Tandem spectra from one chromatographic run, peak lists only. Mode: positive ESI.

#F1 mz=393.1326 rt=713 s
strong (> 50 %): 391.3168 390.2651 390.1786 331.2110 312.3338 295.2879 284.3161 226.9503 223.0164 186.9024 159.9745 158.9615 122.0913.

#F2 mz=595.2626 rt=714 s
strong (> 50 %): 593.4343 525.2836 226.9506. medium (10–50 %): 592.6422 547.2554 538.5944 530.5318 527.2944 526.3202 463.2130 456.3476 430.9256 428.1995 362.9160 286.3093 282.3052 265.9599 158.9659.

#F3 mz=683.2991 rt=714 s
strong (> 50 %): 226.9496. medium (10–50 %): 681.4601 679.4754 667.3936 614.3449 591.6233 549.8804 513.8736 306.1645 297.2745 263.1053 257.1104 253.0709 247.1576 233.1070 206.1393 150.1288 139.1483.

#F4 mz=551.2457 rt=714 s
strong (> 50 %): 508.5444. medium (10–50 %): 509.5475 481.2601 254.2784. weak (≤ 10 %): 549.3350 518.8250 510.5478 508.7036 503.2676 465.2409 282.3244 265.9648 215.0816 208.0665 199.0894 185.0597 156.0723 155.0646.

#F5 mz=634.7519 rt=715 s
strong (> 50 %): 430.9123 362.9281 226.9505. medium (10–50 %): 569.3159 566.8909 498.9033 431.9118 158.9641. weak (≤ 10 %): 593.4388 420.9276 333.9560 312.2978 299.2726 207.0955 200.9590 161.0189 126.1107 125.1160.

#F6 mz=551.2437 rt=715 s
strong (> 50 %): 508.5441. medium (10–50 %): 509.5483 481.2630. weak (≤ 10 %): 549.5796 530.5964 497.2366 482.2694 481.3600 469.1743 464.5139 461.2684 402.2451 385.2199 383.2111 378.3805 256.2718 254.3081 129.9814.

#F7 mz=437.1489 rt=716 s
strong (> 50 %): 435.3115 435.2181 434.2913 331.1730 322.8769 242.2501 236.9845 214.2178 121.0322. medium (10–50 %): 433.9944 340.2808 321.1449 304.9730 269.9516 255.2326 232.9807 165.0104 121.0607.

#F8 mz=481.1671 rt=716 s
strong (> 50 %): 441.2996 256.2637. medium (10–50 %): 478.3060 442.2966 434.3012 413.2714 369.1709 344.2346 315.1235 267.1240 240.2411 221.1020 177.1081 175.1512 149.0246 141.1609 140.9671 140.8915.

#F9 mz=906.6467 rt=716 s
strong (> 50 %): 226.9528. medium (10–50 %): 904.5682 903.5690 770.8525 702.8673 634.8774 605.8883 566.8847 538.2678 522.5923 498.9036 494.5653 363.2304 362.9280 294.9343. weak (≤ 10 %): 442.3167 295.9464 158.9633.

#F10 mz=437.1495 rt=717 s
strong (> 50 %): 371.1631. medium (10–50 %): 435.2877 435.1673 434.1923 432.4401 422.2140 385.2701 372.1967 369.2295 359.2282 310.9998 310.9085 301.8561 298.9934 252.8751 184.8925 140.0751 129.9880.

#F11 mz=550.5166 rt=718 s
strong (> 50 %): 508.5419. medium (10–50 %): 548.4160 509.5508 481.2646 256.2609. weak (≤ 10 %): 548.6046 548.5250 548.3407 547.3526 510.5425 456.2597 284.2930 282.3140 226.9500 195.1062 179.9794 130.1560 122.1026.

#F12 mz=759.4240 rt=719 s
strong (> 50 %): 647.4509 226.9522. medium (10–50 %): 757.5409 757.4618 756.4447 755.4485 727.5232 702.8475 693.4738 648.4519 521.6358 430.9130 367.0891 362.9274 270.9752 218.9261 198.9805 184.8897.

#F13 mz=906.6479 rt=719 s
strong (> 50 %): 226.9523. medium (10–50 %): 904.5689 903.5629 838.8400 770.8489 742.0977 702.8629 635.8762 634.8773 538.2472 498.8987 494.5681 430.9105 362.9270 301.1063 228.9628 227.9613 158.9655.

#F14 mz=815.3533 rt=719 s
strong (> 50 %): 813.5802 813.4784 634.8798 616.3696 566.8894 522.5920 407.9718 226.9482 158.9643 150.1265 135.0018. medium (10–50 %): 813.6862 784.1917 751.4949 498.9118 390.3762 378.8987 226.9779.

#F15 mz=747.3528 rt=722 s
strong (> 50 %): 744.5368 709.3777 251.0909. medium (10–50 %): 745.8248 745.5453 744.8298 711.3765 710.3786 523.5923 430.9122 358.2257 270.9828 269.0989 252.0976 233.0787 226.9506 205.0914 188.0801.

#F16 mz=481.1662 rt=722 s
strong (> 50 %): 479.2523 478.5321 441.2956. medium (10–50 %): 479.4665 479.4099 479.3297 478.5029 467.7439 464.4145 446.7967 442.2948 437.2496 411.7347 407.2368 389.9873 371.1686 227.2569 209.8795.

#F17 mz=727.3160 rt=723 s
strong (> 50 %): 686.4343 685.4344. medium (10–50 %): 703.4444 688.4497 657.3766 641.4909 587.5039 573.4042 506.3116 430.9195 328.8877 309.2093 263.1676 252.8833 247.2055 226.9512 219.0882 201.1197.

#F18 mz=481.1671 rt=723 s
strong (> 50 %): 441.3004. medium (10–50 %): 479.2479 478.4968 452.2520 448.2576 447.2849 442.2947 435.2423 426.2350 423.4172 420.4619 333.9485 313.1197 304.2986 265.9738 256.2551 232.1427 97.1024.

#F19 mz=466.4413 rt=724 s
strong (> 50 %): 464.5224 464.3004 463.7751 463.5021 463.2829 265.9644. medium (10–50 %): 427.2803 395.3027 330.1483 293.1668 224.9500 214.0310 212.1545 169.0788 159.9700 158.9654 129.9895 74.0198.

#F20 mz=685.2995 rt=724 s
strong (> 50 %): 683.4365. medium (10–50 %): 682.5688 620.4977 619.4875 359.0325 355.0714 289.1729 226.9498 222.0882 158.9682. weak (≤ 10 %): 682.6167 360.0248 344.0090 281.0885 187.1045 181.0999 173.0767 147.0614.

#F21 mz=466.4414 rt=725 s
strong (> 50 %): 464.5027 464.3053 463.7817 463.2994 226.9519. medium (10–50 %): 464.7770 463.2320 428.2892 370.3222 333.1963 270.2750 242.2900 240.9229 214.2554 212.2474 197.9743 158.9625 133.0897.

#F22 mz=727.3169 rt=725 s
strong (> 50 %): 686.4369 685.4332. medium (10–50 %): 687.4437. weak (≤ 10 %): 664.4693 661.4651 660.7863 620.0566 595.9996 524.8195 460.9221 430.9095 421.2419 389.1746 319.0954 265.9675 226.9515 225.0847 143.0871.

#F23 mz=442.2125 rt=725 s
strong (> 50 %): 442.2164 440.4871 440.3554 439.2388 373.2690 373.0114 341.2097 327.6980 305.0908 259.1672 226.9561 215.1242 203.1256 171.0121 158.9775 157.0888 151.0695 113.1288.

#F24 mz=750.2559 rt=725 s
strong (> 50 %): 711.3813 710.3844 709.3818. medium (10–50 %): 747.8442 747.4982 746.8478 712.3806 693.3517 685.4405. weak (≤ 10 %): 748.4948 695.3411 684.4388 654.3242 447.9124 362.9258 271.0739 226.9512 158.0205.

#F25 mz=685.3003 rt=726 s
strong (> 50 %): 683.4326. medium (10–50 %): 664.4653 619.4999 429.0911 341.0077 226.9530. weak (≤ 10 %): 683.6205 682.4272 527.4113 522.6465 494.5630 430.9135 362.9268 355.0708 330.2284 239.0933 151.1357 129.9860.

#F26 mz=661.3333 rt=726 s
strong (> 50 %): 658.4030 658.3691 550.3558 495.2685 439.1977 437.2121 225.0800. medium (10–50 %): 659.4678 659.3996 659.3483 658.3314 551.3301 549.3475 528.8564 440.2068 377.1959 252.8784 226.9524.

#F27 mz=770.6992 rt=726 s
strong (> 50 %): 226.9516 108.0800. medium (10–50 %): 702.8559 701.4120 634.8790 599.6152 566.8862 498.8998 441.9357 430.9142 363.0862 362.9233 294.9373 270.1870 270.1313 166.0549 158.9660 51.0431.

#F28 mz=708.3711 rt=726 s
strong (> 50 %): 495.2664. medium (10–50 %): 664.4529 663.4534 608.3889 607.3899 552.3250 551.3291 497.2769 496.2683 440.1992 439.1994. weak (≤ 10 %): 706.5110 706.1265 705.1219 665.4579 395.3508 362.9321 226.9512.

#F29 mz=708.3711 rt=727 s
strong (> 50 %): 663.4544 551.3278 495.2661. medium (10–50 %): 665.4593 664.4570 608.3988 607.3906 552.3340 496.2699 439.2019. weak (≤ 10 %): 666.4658 553.3360 498.2765 497.2679 362.9223 265.9635 226.9536 158.9639.

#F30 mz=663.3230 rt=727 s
strong (> 50 %): 661.4657 495.2673. medium (10–50 %): 660.5134 608.3912 552.3217 549.3492 496.2699 440.2075 439.2029 383.1409 362.9244 328.0838 226.9518 225.0736. weak (≤ 10 %): 601.4403 490.3254 437.2037 384.1452.

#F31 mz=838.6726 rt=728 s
strong (> 50 %): 226.9525 173.0788. medium (10–50 %): 771.4951 702.8599 634.8777 566.8896 430.9155 362.9247 346.1680 177.1371 174.0802 158.9662. weak (≤ 10 %): 770.8916 770.8497 635.8943 431.9121 294.9338 265.9620.

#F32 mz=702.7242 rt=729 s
strong (> 50 %): 430.9142 226.9510. medium (10–50 %): 699.3784 698.9797 686.4488 663.4538 634.8720 607.3881 566.8915 551.3298 498.8995 495.2615 439.1985 362.9262 158.9659. weak (≤ 10 %): 598.3815 315.0625 243.9372.

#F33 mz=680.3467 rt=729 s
strong (> 50 %): 663.4529 495.2644. medium (10–50 %): 665.4617 664.4528 607.3894 552.3328 551.3266 496.2713 439.2019. weak (≤ 10 %): 678.4764 677.4695 614.3484 608.3920 497.2716 440.2064 226.9485.

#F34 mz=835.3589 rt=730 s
strong (> 50 %): 173.0789. medium (10–50 %): 634.8718 566.8879 226.9518 174.0800 158.9636. weak (≤ 10 %): 833.5829 833.4834 832.5990 770.8571 702.8599 685.4311 498.9092 430.9142 362.9238 294.9415 176.1420 175.1225.

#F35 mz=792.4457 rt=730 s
strong (> 50 %): 130.1582. medium (10–50 %): 790.5449 727.4558 711.3830 685.4355 463.7758 463.2708 226.9467 158.9643 136.1127 131.1630. weak (≤ 10 %): 712.3660 709.3741 686.4454 495.2697 430.9190 132.1612 122.0936.

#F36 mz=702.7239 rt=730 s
strong (> 50 %): 430.9109 226.9519. medium (10–50 %): 686.4335 663.4480 617.3721 607.3883 566.8929 551.3309 498.9014 495.2623 439.2014 431.9155 398.1992 362.9252 360.9116 226.9886 158.9654. weak (≤ 10 %): 375.2890.

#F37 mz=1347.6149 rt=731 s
strong (> 50 %): 685.4330. medium (10–50 %): 687.4445 686.4352. weak (≤ 10 %): 226.9482.

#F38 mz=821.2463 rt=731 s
strong (> 50 %): 685.4310. medium (10–50 %): 686.4340 362.9235 158.9625. weak (≤ 10 %): 818.5195 817.5032 687.4370 493.7623 402.2359 312.3201 226.9507 200.9612 164.1408 163.1032 162.1286 160.1115 158.1552 157.0878.

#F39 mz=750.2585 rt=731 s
strong (> 50 %): 709.3799. medium (10–50 %): 712.3824 711.3791 710.3824 685.4333. weak (≤ 10 %): 713.3887 693.3501 686.4343.

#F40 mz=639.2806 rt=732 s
strong (> 50 %): 637.5308 569.3109 553.3047 504.0084 498.9151 406.0333 379.3719 309.3004 282.3276 265.9585 258.9686 159.9701 44.9698. medium (10–50 %): 606.9165 447.9039 312.2941 295.1831 199.0930.

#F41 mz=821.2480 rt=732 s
strong (> 50 %): 685.4345. medium (10–50 %): 687.4385 686.4391 164.1422 162.1268 158.9661. weak (≤ 10 %): 817.5186 490.8804 485.2752 430.9118 425.1225 309.1150 267.9800 235.0839 162.0153 160.0683 158.1556 157.1370.

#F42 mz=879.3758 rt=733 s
strong (> 50 %): 217.1052. medium (10–50 %): 226.9520 218.1087. weak (≤ 10 %): 215.1268.

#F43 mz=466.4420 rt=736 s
strong (> 50 %): 464.3081 464.2801 463.2812 270.3157 265.9650 242.2821. medium (10–50 %): 464.7873 463.7794 436.1105 428.2011 290.9487 275.1747 243.9438 226.9516 214.2611 158.9633 129.9874 98.1189.

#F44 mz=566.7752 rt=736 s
strong (> 50 %): 362.9283 226.9517 158.9658. medium (10–50 %): 565.2709 564.6043 564.4696 563.4720 539.3271 529.8722 520.5754 510.5595 430.9134 363.9259 340.3610 294.9374 282.3193 270.9853 227.9604.

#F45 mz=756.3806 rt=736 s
strong (> 50 %): 712.3824 711.3778. medium (10–50 %): 713.3806. weak (≤ 10 %): 714.3861 710.3875 696.3470 695.3527 686.4360 685.4335 644.4114 584.3986 226.9526.

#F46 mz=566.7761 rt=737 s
strong (> 50 %): 362.9285 226.9518. medium (10–50 %): 564.6174 563.4598 521.5831 430.9130 294.9354 158.9647. weak (≤ 10 %): 564.5438 564.4647 511.5633 463.7751 363.9354 333.9592 308.7156 282.3159 273.0525 129.9924.

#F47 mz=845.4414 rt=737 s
strong (> 50 %): 843.5134 842.5974 785.5774 362.9214 297.0959 279.0859 226.9496. medium (10–50 %): 843.6121 842.6627 841.6887 733.4799 674.4641 645.1086 522.5948 430.9250 265.9619 243.9339 183.2077.

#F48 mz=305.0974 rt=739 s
strong (> 50 %): 303.1075 245.1693 212.2401. medium (10–50 %): 303.1511 289.8969 280.9545 143.1008.

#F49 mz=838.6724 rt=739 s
strong (> 50 %): 226.9516. medium (10–50 %): 771.4838 770.8427 702.8629 634.8746 567.8909 566.8865 561.9723 498.9052 432.9116 430.9123 362.9250 294.9424 227.9548 173.0781 158.9640 123.0874. weak (≤ 10 %): 768.4120.

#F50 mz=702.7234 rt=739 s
strong (> 50 %): 430.9119 226.9506. medium (10–50 %): 699.5657 566.8865 498.8959 430.9789 401.2224 362.9235 348.0789 345.1596 158.9637. weak (≤ 10 %): 699.8945 656.4594 591.3727 499.8955 401.9383 364.9264 289.0949.

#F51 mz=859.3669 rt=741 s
strong (> 50 %): 226.9526. medium (10–50 %): 814.6780 652.8563 583.8541 570.9011 529.8680 466.5317 441.2975 441.2288 372.0859 362.9206 281.0786 265.9546 254.2002 236.1378 217.0960 158.9636 122.0984.

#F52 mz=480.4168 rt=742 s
strong (> 50 %): 478.3219 478.1522 478.0912 477.2988 441.2959 411.2231 383.3982 257.2679 256.2627 228.2293 209.0244. medium (10–50 %): 430.9111 401.9579 343.2234 303.1337 276.9504 226.9514 204.9164.

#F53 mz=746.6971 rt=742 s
strong (> 50 %): 709.3812. medium (10–50 %): 711.3805 710.3825. weak (≤ 10 %): 693.3508.

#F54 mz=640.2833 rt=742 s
strong (> 50 %): 638.6731 638.5984 637.3983 614.8452 570.3246 265.9640 226.9516 177.0868. medium (10–50 %): 595.4608 591.9358 570.3640 569.3152 401.9331 400.0889 315.2009 283.2747 227.1343 199.0959.

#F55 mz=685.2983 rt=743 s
strong (> 50 %): 683.4314. medium (10–50 %): 614.3450 362.9232 345.2419 287.1925 226.9521 163.1134 150.1277. weak (≤ 10 %): 683.0397 619.4554 584.3813 581.3354 549.9792 522.5900 469.9440 297.2887 227.9629 129.9901.

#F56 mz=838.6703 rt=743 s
strong (> 50 %): 226.9508. medium (10–50 %): 703.8663 702.8636 567.8958 566.8859 430.9092 362.9220 294.9366 265.9564 158.9634. weak (≤ 10 %): 773.2598 772.4808 636.8761 537.9053 522.5914 447.9196 263.9423 125.1312.

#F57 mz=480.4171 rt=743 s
strong (> 50 %): 441.2909. medium (10–50 %): 478.5004 478.3813 478.3231 477.3212 477.2793 477.1982 442.3058 256.2652 242.2801 228.2596 226.9493 220.0697 214.2169 167.0353 155.0673 129.9901 88.0785.

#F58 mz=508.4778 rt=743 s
strong (> 50 %): 437.2303. medium (10–50 %): 506.5499 480.5250 467.5364 442.2953 441.2919 425.1870 383.1671 371.1602 364.3524 285.3004 284.3400 270.3168 257.2554 256.2623 254.2788 252.8813 216.0940.

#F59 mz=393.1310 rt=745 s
strong (> 50 %): 391.2659 391.1478 325.0591 226.9546 176.1479 158.9650. medium (10–50 %): 391.1946 350.2753 327.0716 305.2125 274.1689 265.9610 260.0136 257.0764 256.9711.

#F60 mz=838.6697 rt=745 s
strong (> 50 %): 226.9516. medium (10–50 %): 770.8409 702.8594 634.8758 566.8857 430.9140 362.9310 227.9555 158.9603. weak (≤ 10 %): 838.6725 772.4872 522.5934 496.9260 379.9149 296.9911 285.0627 234.9620 226.8823.

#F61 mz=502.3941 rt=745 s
strong (> 50 %): 500.5172 226.9518. medium (10–50 %): 502.3945 500.2896 499.3065 457.2708 439.2329 413.2062 388.8568 367.3337 364.9268 359.2286 320.8643 265.9681 265.0337 229.9500 228.9592 158.9651.

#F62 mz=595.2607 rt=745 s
strong (> 50 %): 525.2922 282.3121 226.9506 158.9650. medium (10–50 %): 593.4268 593.3543 564.8549 553.5753 526.2868 430.9060 362.9239 325.0271 324.9912 296.3330 294.9380 252.8710 216.9300 162.9437.

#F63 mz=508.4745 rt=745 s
strong (> 50 %): 506.5636 437.2329. medium (10–50 %): 506.5257 506.3433 481.2682 470.3172 440.2136 352.8941 314.3112 289.1255 256.2967 239.9263 226.9490 212.0909 202.9867 201.8655 173.0531 142.0582.

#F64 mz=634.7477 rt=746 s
strong (> 50 %): 430.9145 362.9250 226.9511. medium (10–50 %): 632.4406 631.5523 570.3133 569.3113 561.4089 500.9097 498.8946 294.9445 283.2118 158.9641 58.0758. weak (≤ 10 %): 361.2312 289.0180 251.1420 123.0946.

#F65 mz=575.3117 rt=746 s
strong (> 50 %): 573.5870 573.4300 573.3378 572.5826 506.4385 464.2992 458.2698 441.3030 438.9754 376.9466 371.1646 369.1981 366.3398 351.1798 256.2576 226.9505 203.0580 168.0149.

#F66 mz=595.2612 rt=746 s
strong (> 50 %): 525.2858. medium (10–50 %): 593.5014 593.3635 558.5690 553.4473 539.5921 521.5833 506.5644 493.4864 405.1967 351.1327 317.1796 294.9355 255.2902 226.9533 162.0511 158.9619 156.9870.

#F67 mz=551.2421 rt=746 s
strong (> 50 %): 481.2619. medium (10–50 %): 549.6176 549.3279 548.5791 509.5376 508.5454 483.2665 482.2762 473.9330 348.3640 327.2091 282.3103 256.2736 246.1186 243.9475 158.9603 145.9653 129.9976.

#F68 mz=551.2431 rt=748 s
strong (> 50 %): 549.3019 549.2160 548.8569 547.4779 545.8634 482.2598 481.2614 425.2151 401.9380 378.3670 298.3510 263.1679 181.0491 142.0583 129.0869. medium (10–50 %): 418.9862 254.2828 107.9656.

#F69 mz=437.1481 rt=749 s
strong (> 50 %): 435.2891 434.2842 434.2062 375.2794 372.1634 371.1641 369.0893 367.1095 366.9799 341.1994 302.9714 256.2321 219.2576 216.9293 184.8843 165.0157 149.0248 129.9885.

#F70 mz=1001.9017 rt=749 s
strong (> 50 %): 522.5944. medium (10–50 %): 524.6017 523.5999 467.5409 466.5349 226.9509. weak (≤ 10 %): 702.8553 683.1642 658.1458 566.9626 494.5659 436.9431 363.9327 362.9261 165.0131.

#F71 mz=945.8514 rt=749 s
strong (> 50 %): 466.5343. medium (10–50 %): 524.6031 523.5948 468.5381 467.5371 265.9604 226.9514. weak (≤ 10 %): 941.7167 868.4081 809.8681 522.5927 506.9848 469.2893 362.9296 352.8986 294.9479 158.9612 125.1096.

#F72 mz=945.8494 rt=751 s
strong (> 50 %): 466.5336. medium (10–50 %): 943.7221 523.6033 522.5939 467.5371 430.9163 362.9293 226.9551. weak (≤ 10 %): 812.8682 810.8754 743.8817 741.8778 605.9212 468.5399 447.8976 401.9347 265.9648 158.9592.

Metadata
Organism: Cyanobacteria
Acquired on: maXis
Preparation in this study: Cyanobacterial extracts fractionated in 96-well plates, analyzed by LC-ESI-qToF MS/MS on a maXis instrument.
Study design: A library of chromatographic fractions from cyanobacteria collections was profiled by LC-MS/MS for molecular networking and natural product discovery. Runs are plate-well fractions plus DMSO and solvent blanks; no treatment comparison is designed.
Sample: method: LC-ESI-qToF MS/MS, maXis
Title: Cyanobacteria
